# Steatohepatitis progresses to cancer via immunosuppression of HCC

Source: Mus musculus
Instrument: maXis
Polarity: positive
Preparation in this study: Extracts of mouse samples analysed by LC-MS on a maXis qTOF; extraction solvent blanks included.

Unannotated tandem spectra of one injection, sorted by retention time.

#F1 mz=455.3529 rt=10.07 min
    85.100 | 16
    109.097 | 14
    123.121 | 18
    125.065 | 15
    132.103 | 21
    133.105 | 26
    135.118 | 20
    151.110 | 17
    177.165 | 17
    184.079 | 23
    197.079 | 21
    201.114 | 12
    201.163 | 15
    203.180 | 52
    204.099 | 19
    205.130 | 12
    205.159 | 19
    215.178 | 34
    220.182 | 12
    234.166 | 16
    237.177 | 12
    248.218 | 16
    249.183 | 12
    285.241 | 15
    329.242 | 25
    351.711 | 15
    392.309 | 13
    399.321 | 19
    409.344 | 100
    410.348 | 18
    437.346 | 56
    438.336 | 23
    452.325 | 28
    453.305 | 56
    453.349 | 16
    453.394 | 63

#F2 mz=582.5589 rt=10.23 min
    85.100 | 1
    99.084 | 1
    127.110 | 3
    149.061 | 1
    166.013 | 1
    166.054 | 55
    167.055 | 2
    168.049 | 3
    184.074 | 12
    184.170 | 29
    185.174 | 5
    217.146 | 1
    248.046 | 1
    255.243 | 1
    270.123 | 1
    311.298 | 2
    312.303 | 2
    368.353 | 4
    382.366 | 3
    397.365 | 2
    422.783 | 1
    426.781 | 1
    447.218 | 1
    456.456 | 4
    507.240 | 1
    520.283 | 1
    535.253 | 1
    552.309 | 1
    564.544 | 1
    565.534 | 2
    579.298 | 22
    579.420 | 2
    580.307 | 9
    580.433 | 7
    580.492 | 3
    582.557 | 100

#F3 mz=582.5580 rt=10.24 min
    86.103 | 2
    95.083 | 2
    149.028 | 4
    166.053 | 57
    167.058 | 6
    168.051 | 3
    177.056 | 6
    184.076 | 14
    184.169 | 35
    185.175 | 6
    200.171 | 2
    237.125 | 2
    255.242 | 2
    311.295 | 4
    368.350 | 8
    369.357 | 2
    370.362 | 2
    382.367 | 3
    417.373 | 3
    419.354 | 2
    439.422 | 3
    447.219 | 2
    448.227 | 2
    480.253 | 2
    533.246 | 2
    535.235 | 3
    537.745 | 2
    565.536 | 3
    567.356 | 3
    579.298 | 30
    579.376 | 5
    580.299 | 16
    580.400 | 2
    580.445 | 3
    580.536 | 3
    582.556 | 100

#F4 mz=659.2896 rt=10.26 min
    149.098 | 1
    151.110 | 1
    159.035 | 1
    159.120 | 1
    216.060 | 3
    217.123 | 2
    231.052 | 1
    262.851 | 1
    335.257 | 1
    335.776 | 1
    337.233 | 2
    339.288 | 16
    340.292 | 9
    341.298 | 3
    344.240 | 1
    345.212 | 2
    346.218 | 1
    347.259 | 8
    348.259 | 2
    348.293 | 2
    351.229 | 1
    379.239 | 1
    447.404 | 1
    505.168 | 1
    638.339 | 1
    638.401 | 1
    639.317 | 4
    655.445 | 2
    655.534 | 1
    656.371 | 2
    656.457 | 3
    656.563 | 1
    657.383 | 2
    657.429 | 2
    657.466 | 5
    659.289 | 100

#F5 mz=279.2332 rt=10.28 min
    95.083 | 12
    99.078 | 19
    107.090 | 9
    111.078 | 12
    116.061 | 5
    133.103 | 24
    135.082 | 11
    135.120 | 23
    145.013 | 9
    147.115 | 8
    148.032 | 9
    148.119 | 9
    159.119 | 13
    162.140 | 7
    163.111 | 11
    163.150 | 7
    173.127 | 11
    186.137 | 4
    191.144 | 7
    197.158 | 10
    211.045 | 7
    219.204 | 10
    220.065 | 7
    225.028 | 7
    227.096 | 13
    245.232 | 9
    247.133 | 13
    251.237 | 12
    261.224 | 11
    265.251 | 11
    279.234 | 100

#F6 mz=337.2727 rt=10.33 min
    81.069 | 1
    83.085 | 1
    109.096 | 1
    121.101 | 1
    123.120 | 1
    125.093 | 1
    147.118 | 1
    165.163 | 1
    167.174 | 1
    177.163 | 1
    187.080 | 1
    187.145 | 1
    189.161 | 1
    191.144 | 1
    199.165 | 1
    205.192 | 1
    207.165 | 1
    265.033 | 1
    269.251 | 1
    275.204 | 1
    277.290 | 1
    303.248 | 1
    307.192 | 1
    313.206 | 1
    318.286 | 1
    321.318 | 2
    330.898 | 1
    331.223 | 1
    335.149 | 1
    335.223 | 1
    335.304 | 1
    337.273 | 100

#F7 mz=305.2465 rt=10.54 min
    213.243 | 2
    221.149 | 4
    243.213 | 7
    245.924 | 6
    247.233 | 4
    303.124 | 3
    303.187 | 6
    303.244 | 4
    303.300 | 3
    303.353 | 3
    305.244 | 100

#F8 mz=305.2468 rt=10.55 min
    91.051 | 5
    137.010 | 7
    137.062 | 4
    193.046 | 6
    287.687 | 3
    301.260 | 4
    305.244 | 100

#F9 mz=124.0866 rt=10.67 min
    115.968 | 8
    124.086 | 100

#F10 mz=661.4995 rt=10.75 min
    87.062 | 2
    130.064 | 2
    135.082 | 2
    138.135 | 2
    146.030 | 2
    158.059 | 2
    179.147 | 2
    184.085 | 4
    217.047 | 2
    223.138 | 2
    226.038 | 2
    279.222 | 2
    313.244 | 2
    319.240 | 3
    337.233 | 9
    338.242 | 2
    342.150 | 2
    347.257 | 4
    347.941 | 2
    365.264 | 5
    389.341 | 2
    410.252 | 2
    524.497 | 2
    597.431 | 2
    624.526 | 2
    643.498 | 2
    644.411 | 2
    644.468 | 2
    658.432 | 6
    658.471 | 6
    658.532 | 2
    659.391 | 2
    659.420 | 3
    659.483 | 11
    659.899 | 3
    661.503 | 100

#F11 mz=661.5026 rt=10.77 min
    86.095 | 1
    134.073 | 2
    161.100 | 1
    163.135 | 2
    174.094 | 1
    177.164 | 1
    184.075 | 3
    193.116 | 2
    196.083 | 1
    203.112 | 1
    206.080 | 2
    213.095 | 1
    232.134 | 1
    291.726 | 2
    337.234 | 15
    338.200 | 2
    338.240 | 5
    347.256 | 7
    365.273 | 2
    382.295 | 2
    403.216 | 2
    417.355 | 2
    435.692 | 2
    520.472 | 3
    522.486 | 2
    523.509 | 2
    524.502 | 4
    619.402 | 2
    641.521 | 2
    658.476 | 4
    658.530 | 2
    658.573 | 2
    659.326 | 2
    659.489 | 19
    659.556 | 2
    661.500 | 100

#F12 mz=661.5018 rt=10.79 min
    97.978 | 3
    144.065 | 2
    163.085 | 2
    184.072 | 2
    186.128 | 2
    199.157 | 2
    232.117 | 2
    236.225 | 2
    302.108 | 3
    307.260 | 2
    335.231 | 3
    337.237 | 32
    338.241 | 11
    347.262 | 10
    355.274 | 3
    361.147 | 2
    365.277 | 7
    366.263 | 2
    383.179 | 2
    502.846 | 2
    520.468 | 5
    521.486 | 2
    524.504 | 7
    525.516 | 2
    564.257 | 2
    623.560 | 2
    627.465 | 2
    631.550 | 2
    641.443 | 2
    658.382 | 3
    658.479 | 9
    659.322 | 2
    659.378 | 2
    659.416 | 5
    659.479 | 17
    661.503 | 100

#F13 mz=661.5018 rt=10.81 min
    101.098 | 1
    137.060 | 2
    165.130 | 1
    217.125 | 1
    247.135 | 1
    250.255 | 1
    253.199 | 1
    299.244 | 1
    315.113 | 1
    316.203 | 1
    322.248 | 1
    336.260 | 1
    337.194 | 2
    337.237 | 37
    338.242 | 7
    347.258 | 12
    355.266 | 2
    366.272 | 1
    374.227 | 2
    434.386 | 1
    447.837 | 1
    463.388 | 2
    520.471 | 3
    522.482 | 1
    524.455 | 2
    524.499 | 9
    525.507 | 4
    533.265 | 2
    641.510 | 1
    643.477 | 1
    648.462 | 1
    658.483 | 10
    659.330 | 2
    659.361 | 1
    659.485 | 16
    661.502 | 100

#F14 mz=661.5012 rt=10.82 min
    184.080 | 2
    337.237 | 63
    338.239 | 8
    339.242 | 3
    347.256 | 15
    348.260 | 3
    382.259 | 2
    520.472 | 2
    524.510 | 7
    525.506 | 1
    598.419 | 1
    641.484 | 2
    658.397 | 1
    658.465 | 4
    659.478 | 6
    661.502 | 100

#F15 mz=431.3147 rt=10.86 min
    90.974 | 3
    110.101 | 3
    120.080 | 4
    125.090 | 3
    125.131 | 3
    150.095 | 3
    151.055 | 3
    151.073 | 10
    160.048 | 3
    175.061 | 3
    177.169 | 4
    197.137 | 3
    202.129 | 3
    203.143 | 3
    216.144 | 6
    220.099 | 3
    221.144 | 3
    233.164 | 3
    234.136 | 3
    241.099 | 3
    249.102 | 3
    325.691 | 3
    328.227 | 5
    349.244 | 4
    365.332 | 3
    370.775 | 3
    375.204 | 7
    411.357 | 7
    413.300 | 3
    414.389 | 5
    417.269 | 3
    428.369 | 4
    429.147 | 4
    429.181 | 4
    429.361 | 11
    431.315 | 100

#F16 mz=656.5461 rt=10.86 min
    81.067 | 4
    95.085 | 5
    97.099 | 3
    123.116 | 4
    137.134 | 3
    149.132 | 3
    155.105 | 3
    170.125 | 2
    175.139 | 3
    177.165 | 4
    183.139 | 2
    202.127 | 3
    216.064 | 9
    243.062 | 2
    261.224 | 5
    279.232 | 21
    280.233 | 5
    297.244 | 15
    307.263 | 5
    315.255 | 19
    316.256 | 7
    325.277 | 14
    337.187 | 3
    337.235 | 100
    338.242 | 7
    347.255 | 21
    348.265 | 3
    361.239 | 3
    493.962 | 3
    533.314 | 3
    637.456 | 2
    647.407 | 3
    653.450 | 10
    653.545 | 3
    654.443 | 4
    654.549 | 4

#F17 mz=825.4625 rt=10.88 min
    126.020 | 5
    184.072 | 5
    193.086 | 1
    267.122 | 2
    281.139 | 6
    295.153 | 5
    309.164 | 3
    329.245 | 2
    337.247 | 2
    383.172 | 5
    429.365 | 1
    451.230 | 5
    462.271 | 2
    465.254 | 4
    466.249 | 2
    479.261 | 4
    480.280 | 14
    481.237 | 2
    481.280 | 3
    498.286 | 3
    512.260 | 1
    522.490 | 2
    539.286 | 2
    548.494 | 2
    553.294 | 5
    566.546 | 2
    567.332 | 2
    581.311 | 1
    681.483 | 1
    723.381 | 1
    737.410 | 3
    821.572 | 2
    822.444 | 1
    822.544 | 1
    823.523 | 4
    825.460 | 100

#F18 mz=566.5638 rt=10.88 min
    96.088 | 2
    97.099 | 2
    104.106 | 9
    116.074 | 2
    117.083 | 2
    119.088 | 3
    145.105 | 2
    151.078 | 3
    166.060 | 2
    184.074 | 10
    184.171 | 44
    185.172 | 10
    201.166 | 2
    218.153 | 4
    224.113 | 2
    235.190 | 2
    255.241 | 2
    257.178 | 3
    312.156 | 3
    349.259 | 2
    362.327 | 2
    366.380 | 2
    383.414 | 3
    417.356 | 3
    417.387 | 2
    425.368 | 2
    432.400 | 2
    443.303 | 3
    454.781 | 2
    548.555 | 2
    550.421 | 3
    550.474 | 2
    564.401 | 5
    564.445 | 4
    564.543 | 3
    566.564 | 100

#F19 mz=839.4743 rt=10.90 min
    109.865 | 1
    132.090 | 1
    184.076 | 4
    185.079 | 2
    220.036 | 2
    252.277 | 1
    274.069 | 2
    281.139 | 5
    287.146 | 2
    295.153 | 9
    304.082 | 3
    309.173 | 4
    312.295 | 2
    369.154 | 1
    377.194 | 2
    383.167 | 4
    465.245 | 10
    479.264 | 7
    480.279 | 2
    515.340 | 2
    520.505 | 1
    538.518 | 6
    539.524 | 5
    553.299 | 3
    567.320 | 7
    568.279 | 2
    568.315 | 3
    568.522 | 3
    581.334 | 2
    652.597 | 2
    751.416 | 5
    835.654 | 2
    836.663 | 2
    837.570 | 3
    837.689 | 2
    839.476 | 100

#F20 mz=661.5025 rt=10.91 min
    109.101 | 2
    157.059 | 1
    173.020 | 2
    173.135 | 1
    187.153 | 1
    198.054 | 5
    216.065 | 38
    217.070 | 4
    218.066 | 2
    252.270 | 1
    294.285 | 2
    298.268 | 2
    312.290 | 2
    337.237 | 59
    338.238 | 12
    339.246 | 1
    347.258 | 11
    348.260 | 3
    362.324 | 1
    460.949 | 1
    506.484 | 4
    507.492 | 1
    522.476 | 2
    524.505 | 32
    525.517 | 6
    573.225 | 1
    648.951 | 1
    650.003 | 1
    658.472 | 3
    658.564 | 1
    659.482 | 8
    661.500 | 100

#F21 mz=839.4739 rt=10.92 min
    87.044 | 2
    184.074 | 5
    186.136 | 2
    202.123 | 2
    281.141 | 4
    294.285 | 2
    295.157 | 5
    296.159 | 2
    309.168 | 2
    341.310 | 2
    383.163 | 2
    465.248 | 3
    479.242 | 2
    479.266 | 2
    480.273 | 2
    538.520 | 5
    539.281 | 2
    539.521 | 2
    550.514 | 2
    562.277 | 2
    568.328 | 2
    568.528 | 4
    569.538 | 2
    581.342 | 2
    742.143 | 2
    751.422 | 3
    753.430 | 2
    781.797 | 2
    832.222 | 2
    835.506 | 2
    836.587 | 3
    836.638 | 2
    837.464 | 3
    837.507 | 3
    837.596 | 4
    839.478 | 100

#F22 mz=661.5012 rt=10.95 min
    123.117 | 4
    137.058 | 4
    149.131 | 5
    197.955 | 4
    198.054 | 6
    199.060 | 5
    216.063 | 100
    217.068 | 8
    220.775 | 4
    229.153 | 3
    238.260 | 5
    252.267 | 4
    294.277 | 4
    312.282 | 4
    322.201 | 3
    337.237 | 36
    338.250 | 10
    347.254 | 4
    363.263 | 3
    445.408 | 7
    506.503 | 4
    507.500 | 5
    513.297 | 5
    524.505 | 91
    525.510 | 24
    596.401 | 3
    604.480 | 5
    617.460 | 4
    643.462 | 5
    649.314 | 4
    658.424 | 5
    658.489 | 9
    659.409 | 5
    659.484 | 26
    659.570 | 3
    661.500 | 53

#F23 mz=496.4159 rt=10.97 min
    126.098 | 2
    144.101 | 1
    175.149 | 2
    177.087 | 2
    184.076 | 2
    190.085 | 1
    202.124 | 1
    216.138 | 2
    218.156 | 2
    221.178 | 1
    224.109 | 1
    228.138 | 1
    229.196 | 1
    239.133 | 1
    254.040 | 1
    289.051 | 1
    298.183 | 1
    298.223 | 1
    300.244 | 2
    310.208 | 1
    328.228 | 3
    427.417 | 1
    434.307 | 1
    450.306 | 2
    461.375 | 1
    465.317 | 1
    479.392 | 4
    480.394 | 2
    481.361 | 1
    481.392 | 1
    487.957 | 1
    493.332 | 2
    494.254 | 2
    494.367 | 13
    494.439 | 1
    496.418 | 100

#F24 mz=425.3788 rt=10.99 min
    86.093 | 46
    95.073 | 37
    104.104 | 36
    107.078 | 68
    109.103 | 40
    121.101 | 56
    125.096 | 44
    135.115 | 71
    147.118 | 60
    149.132 | 65
    163.147 | 64
    165.093 | 65
    177.164 | 46
    178.061 | 38
    180.201 | 37
    183.040 | 77
    195.932 | 36
    213.162 | 35
    216.182 | 36
    217.041 | 32
    219.214 | 37
    220.035 | 32
    226.959 | 37
    229.190 | 36
    243.216 | 56
    287.274 | 35
    288.213 | 53
    323.273 | 38
    326.289 | 35
    346.251 | 51
    377.821 | 35
    407.361 | 53
    408.374 | 49
    423.298 | 71
    423.361 | 100
    423.396 | 33

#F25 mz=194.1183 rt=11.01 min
    95.046 | 9
    123.120 | 7
    131.946 | 14
    135.042 | 27
    140.949 | 9
    147.010 | 12
    172.979 | 7
    194.120 | 100

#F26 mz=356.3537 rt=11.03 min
    100.067 | 10
    109.105 | 8
    117.072 | 12
    119.087 | 17
    135.983 | 13
    139.095 | 9
    147.113 | 11
    155.973 | 9
    173.967 | 8
    174.972 | 12
    175.131 | 10
    179.182 | 11
    206.032 | 5
    218.150 | 10
    247.991 | 9
    271.219 | 8
    280.219 | 17
    283.107 | 8
    331.305 | 14
    332.312 | 10
    333.276 | 13
    334.710 | 10
    338.346 | 20
    339.291 | 7
    339.331 | 7
    354.251 | 23
    354.332 | 33
    356.357 | 100

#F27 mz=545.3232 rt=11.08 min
    116.070 | 13
    120.090 | 2
    127.984 | 1
    132.103 | 2
    137.056 | 2
    163.073 | 2
    165.058 | 2
    165.090 | 18
    179.108 | 1
    187.071 | 2
    202.123 | 5
    205.126 | 3
    215.119 | 2
    218.157 | 3
    235.135 | 1
    243.159 | 2
    258.189 | 1
    268.162 | 3
    278.197 | 2
    293.893 | 1
    302.182 | 2
    376.423 | 2
    417.376 | 3
    418.315 | 2
    429.375 | 3
    474.560 | 2
    478.314 | 2
    485.355 | 2
    528.347 | 4
    530.298 | 2
    542.384 | 4
    542.421 | 2
    543.385 | 17
    543.437 | 3
    543.514 | 3
    545.326 | 100

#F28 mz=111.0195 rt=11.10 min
    88.002 | 100
    97.008 | 67
    99.018 | 21
    100.014 | 61
    101.008 | 76
    106.013 | 43
    107.012 | 26
    107.953 | 18
    109.022 | 40

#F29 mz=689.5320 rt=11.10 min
    149.135 | 13
    163.147 | 13
    184.076 | 13
    199.148 | 15
    208.145 | 10
    227.135 | 12
    231.211 | 11
    245.153 | 11
    247.172 | 12
    262.256 | 14
    263.234 | 14
    281.246 | 12
    296.214 | 10
    299.265 | 13
    336.301 | 12
    341.306 | 11
    348.319 | 14
    353.248 | 26
    355.265 | 100
    356.269 | 22
    357.276 | 17
    373.270 | 53
    409.255 | 12
    509.395 | 11
    635.500 | 12
    636.500 | 13
    669.457 | 10
    670.525 | 12
    676.540 | 10
    685.485 | 12
    686.370 | 11
    686.423 | 16
    686.487 | 26
    686.568 | 19
    687.502 | 45
    687.572 | 14

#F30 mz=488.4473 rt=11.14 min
    95.079 | 7
    115.056 | 5
    123.044 | 5
    137.059 | 33
    138.063 | 15
    142.164 | 8
    147.087 | 5
    152.007 | 5
    174.084 | 5
    196.140 | 5
    203.157 | 4
    237.125 | 6
    240.117 | 4
    243.934 | 8
    251.046 | 5
    257.215 | 5
    262.169 | 5
    263.204 | 5
    264.172 | 5
    266.293 | 6
    338.241 | 5
    342.192 | 4
    348.251 | 6
    391.275 | 5
    394.234 | 5
    417.371 | 18
    447.269 | 5
    452.376 | 6
    453.422 | 6
    469.460 | 6
    470.439 | 7
    485.344 | 11
    486.381 | 8
    486.432 | 10
    486.501 | 7
    488.451 | 100

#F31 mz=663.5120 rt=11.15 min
    95.077 | 3
    115.075 | 4
    120.062 | 4
    176.112 | 4
    183.109 | 3
    188.069 | 3
    201.116 | 5
    233.139 | 4
    252.270 | 5
    253.217 | 11
    266.291 | 4
    270.270 | 5
    273.211 | 4
    294.280 | 15
    312.292 | 5
    319.119 | 4
    337.237 | 20
    339.258 | 4
    349.266 | 3
    351.135 | 4
    471.186 | 3
    488.480 | 5
    506.504 | 6
    522.488 | 87
    523.491 | 22
    524.504 | 39
    525.509 | 11
    597.413 | 10
    620.648 | 3
    642.508 | 4
    647.434 | 6
    660.470 | 8
    660.541 | 7
    661.500 | 46
    661.565 | 6
    663.515 | 100

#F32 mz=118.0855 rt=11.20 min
    76.930 | 8
    118.087 | 100

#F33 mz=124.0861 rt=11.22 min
    106.038 | 3
    116.972 | 1
    124.086 | 100

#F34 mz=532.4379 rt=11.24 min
    99.044 | 2
    109.093 | 2
    116.070 | 44
    117.077 | 2
    121.095 | 2
    137.059 | 32
    138.063 | 2
    140.123 | 2
    151.078 | 4
    187.145 | 2
    216.152 | 2
    291.112 | 2
    336.237 | 2
    359.225 | 2
    363.310 | 3
    364.307 | 4
    373.269 | 2
    376.263 | 2
    397.456 | 2
    417.372 | 24
    418.379 | 6
    419.380 | 2
    421.323 | 5
    422.335 | 2
    445.401 | 3
    450.345 | 2
    471.424 | 2
    485.412 | 2
    503.288 | 3
    529.342 | 3
    529.379 | 4
    529.474 | 5
    530.324 | 2
    530.403 | 4
    530.445 | 4
    532.439 | 100

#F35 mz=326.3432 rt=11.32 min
    115.967 | 1
    158.152 | 1
    163.147 | 1
    176.119 | 1
    214.220 | 1
    218.157 | 2
    218.223 | 1
    254.246 | 1
    256.266 | 14
    257.264 | 2
    263.090 | 1
    267.264 | 1
    271.307 | 1
    281.252 | 2
    285.282 | 3
    299.175 | 1
    326.344 | 100

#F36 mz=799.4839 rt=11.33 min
    79.054 | 3
    99.080 | 3
    107.084 | 19
    108.089 | 3
    121.101 | 23
    125.061 | 5
    125.096 | 17
    131.085 | 4
    149.096 | 48
    150.099 | 3
    167.107 | 82
    168.111 | 11
    184.075 | 10
    185.117 | 14
    255.159 | 8
    259.157 | 5
    273.172 | 29
    274.176 | 3
    343.176 | 6
    367.212 | 4
    421.260 | 24
    422.255 | 5
    439.271 | 12
    440.283 | 3
    451.355 | 6
    509.305 | 6
    513.313 | 11
    514.309 | 5
    527.238 | 3
    527.322 | 100
    528.327 | 34
    529.324 | 6
    541.340 | 4
    795.547 | 3
    797.480 | 3
    799.482 | 9

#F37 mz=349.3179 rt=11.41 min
    98.975 | 3
    116.988 | 3
    123.119 | 3
    136.081 | 2
    139.085 | 9
    153.101 | 4
    161.007 | 2
    175.123 | 2
    206.156 | 3
    207.066 | 3
    212.202 | 4
    261.029 | 3
    266.273 | 2
    268.258 | 3
    272.162 | 2
    303.235 | 6
    309.294 | 4
    316.133 | 4
    320.223 | 3
    322.178 | 5
    326.135 | 4
    329.280 | 2
    331.252 | 2
    331.310 | 18
    332.318 | 3
    347.265 | 6
    347.299 | 4
    347.778 | 2
    349.317 | 100

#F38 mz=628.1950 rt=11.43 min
    149.132 | 10
    176.968 | 9
    184.072 | 8
    207.034 | 9
    209.083 | 9
    216.137 | 18
    223.063 | 51
    224.063 | 14
    225.047 | 38
    226.045 | 15
    267.998 | 15
    281.052 | 36
    282.056 | 15
    283.035 | 8
    285.011 | 34
    286.014 | 12
    297.087 | 11
    299.064 | 57
    300.065 | 14
    355.073 | 100
    356.072 | 29
    357.061 | 14
    359.033 | 26
    360.025 | 8
    371.104 | 87
    372.102 | 42
    373.110 | 21
    397.381 | 29
    424.278 | 10
    429.090 | 10
    445.107 | 12
    448.123 | 8
    625.382 | 13
    625.464 | 8
    625.480 | 9
    626.537 | 9

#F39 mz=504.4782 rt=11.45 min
    81.067 | 3
    88.111 | 12
    89.060 | 3
    89.116 | 3
    107.087 | 3
    137.059 | 100
    138.058 | 7
    147.047 | 6
    147.115 | 3
    151.082 | 3
    209.167 | 4
    237.108 | 3
    283.140 | 3
    329.227 | 3
    362.203 | 3
    364.328 | 4
    382.346 | 6
    390.235 | 3
    417.102 | 3
    417.371 | 66
    418.379 | 22
    419.382 | 4
    425.262 | 3
    430.198 | 3
    431.340 | 3
    445.407 | 30
    446.414 | 10
    456.323 | 3
    463.371 | 3
    467.367 | 3
    470.354 | 3
    501.363 | 5
    501.412 | 7
    502.363 | 7
    502.440 | 12
    504.479 | 72

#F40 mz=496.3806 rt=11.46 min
    173.083 | 3
    202.125 | 3
    203.135 | 3
    210.129 | 3
    216.132 | 2
    218.153 | 3
    225.113 | 3
    233.113 | 2
    240.134 | 3
    270.184 | 2
    279.233 | 5
    282.184 | 2
    296.193 | 3
    300.234 | 7
    310.220 | 3
    311.226 | 3
    313.229 | 2
    324.243 | 3
    327.252 | 3
    338.255 | 7
    340.331 | 3
    372.255 | 3
    382.228 | 3
    396.255 | 2
    397.256 | 3
    398.273 | 4
    429.738 | 2
    436.324 | 5
    437.338 | 3
    451.354 | 3
    452.313 | 5
    480.349 | 9
    493.417 | 14
    494.369 | 2
    494.410 | 7
    496.379 | 100
